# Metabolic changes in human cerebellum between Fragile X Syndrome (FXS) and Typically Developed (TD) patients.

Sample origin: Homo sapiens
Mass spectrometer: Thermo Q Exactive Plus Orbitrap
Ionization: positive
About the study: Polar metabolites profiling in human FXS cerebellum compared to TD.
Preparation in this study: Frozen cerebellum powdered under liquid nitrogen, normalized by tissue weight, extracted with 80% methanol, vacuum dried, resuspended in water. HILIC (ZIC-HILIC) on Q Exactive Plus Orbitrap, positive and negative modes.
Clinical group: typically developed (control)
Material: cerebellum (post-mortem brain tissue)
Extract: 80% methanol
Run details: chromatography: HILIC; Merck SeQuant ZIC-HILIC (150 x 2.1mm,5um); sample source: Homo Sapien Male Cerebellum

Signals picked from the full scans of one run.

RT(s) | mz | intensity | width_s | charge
587 | 244.093 | 1.9e5 | 12 | -
587 | 270.070 | 1.2e5 | 12 | -
587 | 335.931 | 9.2e4 | 26 | -
587 | 474.948 | 6.8e4 | 9 | -
587 | 378.966 | 6.6e4 | 9 | -
587 | 101.060 | 5.4e4 | 25 | -
587 | 286.043 | 5.1e4 | 13 | -
587 | 184.070 | 4.5e4 | 33 | -
587 | 205.086 | 4.0e4 | 7 | -
587 | 685.203 | 3.7e4 | 25 | -
588 | 278.994 | 3.3e5 | 13 | -
588 | 280.990 | 1.6e5 | 13 | -
588 | 376.971 | 1.5e5 | 12 | -
588 | 752.514 | 5.8e4 | 82 | -
588 | 178.123 | 4.8e4 | 188 | -
588 | 232.170 | 4.3e4 | 32 | -
588 | 294.905 | 4.0e4 | 12 | -
588 | 391.884 | 3.7e4 | 13 | -
588 | 170.093 | 3.2e4 | 23 | -
590 | 216.087 | 2.7e5 | 9 | -
590 | 320.021 | 1.7e5 | 14 | -
590 | 237.955 | 1.1e5 | 55 | -
590 | 306.129 | 7.3e4 | 7 | -
590 | 348.151 | 6.8e4 | 12 | -
590 | 245.057 | 5.8e4 | 12 | -
590 | 261.037 | 5.6e4 | 13 | -
590 | 91.095 | 4.5e4 | 25 | -
590 | 158.118 | 4.2e4 | 156 | -
590 | 123.079 | 3.4e4 | 14 | -
591 | 74.098 | 1.3e5 | 10 | -
591 | 770.083 | 8.3e4 | 9 | -
591 | 398.953 | 7.7e4 | 12 | -
591 | 284.122 | 6.8e4 | 12 | -
591 | 334.967 | 6.6e4 | 16 | -
591 | 432.944 | 6.5e4 | 16 | -
591 | 358.233 | 5.6e4 | 17 | -
591 | 348.140 | 5.0e4 | 12 | -
591 | 413.866 | 4.0e4 | 23 | -
593 | 104.073 | 1.0e5 | 16 | -
593 | 293.907 | 7.6e4 | 29 | -
593 | 212.110 | 2.9e4 | 23 | -
594 | 260.197 | 3.2e5 | 13 | 1
594 | 104.114 | 2.2e5 | 14 | -
594 | 324.059 | 6.5e4 | 13 | -
594 | 219.005 | 6.5e4 | 15 | -
594 | 193.134 | 5.1e4 | 214 | -
594 | 715.222 | 5.1e4 | 13 | -
594 | 306.095 | 4.8e4 | 14 | -
594 | 124.087 | 4.6e4 | 50 | -
594 | 97.040 | 3.3e4 | 36 | -
596 | 104.120 | 1.3e5 | 7 | -
596 | 243.026 | 9.6e4 | 13 | -
596 | 283.019 | 4.0e4 | 19 | -
596 | 230.175 | 3.5e4 | 162 | -
597 | 104.117 | 3.6e5 | 7 | -
597 | 104.118 | 3.3e5 | 10 | -
597 | 447.067 | 1.1e5 | 10 | -
597 | 769.853 | 1.0e5 | 7 | -
597 | 74.095 | 7.4e4 | 19 | -
597 | 236.124 | 5.9e4 | 10 | -
597 | 508.003 | 4.8e4 | 15 | -
597 | 122.077 | 4.4e4 | 144 | -
597 | 200.128 | 4.1e4 | 26 | -
597 | 295.903 | 4.0e4 | 13 | -
597 | 166.086 | 3.8e4 | 26 | -
597 | 168.123 | 3.7e4 | 18 | -
597 | 273.037 | 2.9e4 | 7 | -
597 | 195.138 | 2.9e4 | 38 | -
598 | 191.066 | 2.9e5 | 10 | -
598 | 289.162 | 1.5e5 | 12 | -
598 | 298.137 | 1.3e5 | 12 | -
598 | 320.145 | 1.1e5 | 13 | -
598 | 134.081 | 7.6e4 | 19 | -
598 | 715.079 | 7.1e4 | 12 | -
598 | 173.056 | 5.8e4 | 10 | -
598 | 258.145 | 5.2e4 | 15 | -
598 | 176.092 | 3.7e4 | 7 | -
598 | 170.118 | 3.6e4 | 50 | -
598 | 219.174 | 3.1e4 | 16 | -
600 | 236.957 | 2.5e5 | 41 | -
600 | 261.156 | 2.2e5 | 10 | -
600 | 714.936 | 9.5e4 | 12 | -
600 | 227.064 | 9.0e4 | 16 | -
600 | 610.184 | 3.9e4 | 75 | -
600 | 149.060 | 3.7e4 | 20 | -
600 | 244.191 | 3.3e4 | 35 | -
600 | 399.251 | 3.2e4 | 13 | -
600 | 164.136 | 3.0e4 | 57 | -
601 | 349.203 | 6.3e4 | 13 | -
601 | 667.408 | 4.3e4 | 13 | -
601 | 140.082 | 4.3e4 | 63 | -
601 | 239.106 | 3.8e4 | 86 | -
601 | 315.889 | 3.8e4 | 22 | -
601 | 150.027 | 3.6e4 | 50 | -
601 | 212.957 | 3.6e4 | 47 | -
601 | 365.207 | 3.3e4 | 117 | -
601 | 285.200 | 2.1e4 | 9 | -
603 | 265.112 | 2.9e5 | 28 | 1
603 | 142.948 | 2.5e5 | 42 | -
603 | 205.155 | 2.4e5 | 19 | -
